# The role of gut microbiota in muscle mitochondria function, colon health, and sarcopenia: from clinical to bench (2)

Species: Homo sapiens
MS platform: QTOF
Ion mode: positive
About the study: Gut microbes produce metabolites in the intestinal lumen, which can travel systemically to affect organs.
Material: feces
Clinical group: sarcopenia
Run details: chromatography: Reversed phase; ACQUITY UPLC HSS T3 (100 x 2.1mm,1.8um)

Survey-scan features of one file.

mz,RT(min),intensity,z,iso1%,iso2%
159.1,1.98,5.3e2,-,-,-
154.1,1.98,4.6e2,-,-,-
238.1,1.98,4.1e2,-,-,-
98.1,1.98,3.1e2,-,-,-
481.2,1.99,1.1e3,-,-,-
72.1,1.99,6.9e2,-,-,-
283.1,1.99,4.3e2,-,-,-
125.0,1.99,3.6e2,-,-,-
254.1,1.99,2.6e2,-,-,-
108.1,2.00,1.3e3,-,-,-
217.1,2.00,1.2e3,-,-,-
159.1,2.01,7.7e2,-,-,-
142.1,2.01,6.1e2,-,-,-
84.1,2.01,4.6e2,-,-,-
345.2,2.01,3.8e2,-,-,-
78.0,2.01,3.5e2,-,-,-
211.1,2.02,1.3e3,-,-,-
171.0,2.02,1.0e3,-,-,-
118.1,2.02,9.0e2,-,-,-
279.1,2.02,8.8e2,-,-,-
101.1,2.02,7.2e2,-,-,-
212.1,2.02,5.2e2,-,-,-
448.2,2.02,4.8e2,-,-,-
230.1,2.02,3.0e2,-,-,-
274.2,2.02,2.7e2,-,-,-
142.1,2.03,1.1e3,-,-,-
342.1,2.03,7.5e2,-,-,-
355.2,2.03,5.9e2,-,-,-
212.1,2.03,5.2e2,-,-,-
265.1,2.03,4.5e2,-,-,-
190.0,2.03,3.8e2,-,-,-
393.2,2.03,1.7e3,1,24,-
311.1,2.03,7.5e2,-,-,-
178.1,2.03,3.6e2,-,-,-
261.1,2.03,3.6e2,-,-,-
319.2,2.03,3.1e2,-,-,-
158.1,2.04,5.8e2,-,-,-
144.1,2.04,4.2e2,-,-,-
270.2,2.04,4.2e2,-,-,-
186.1,2.04,4.0e2,-,-,-
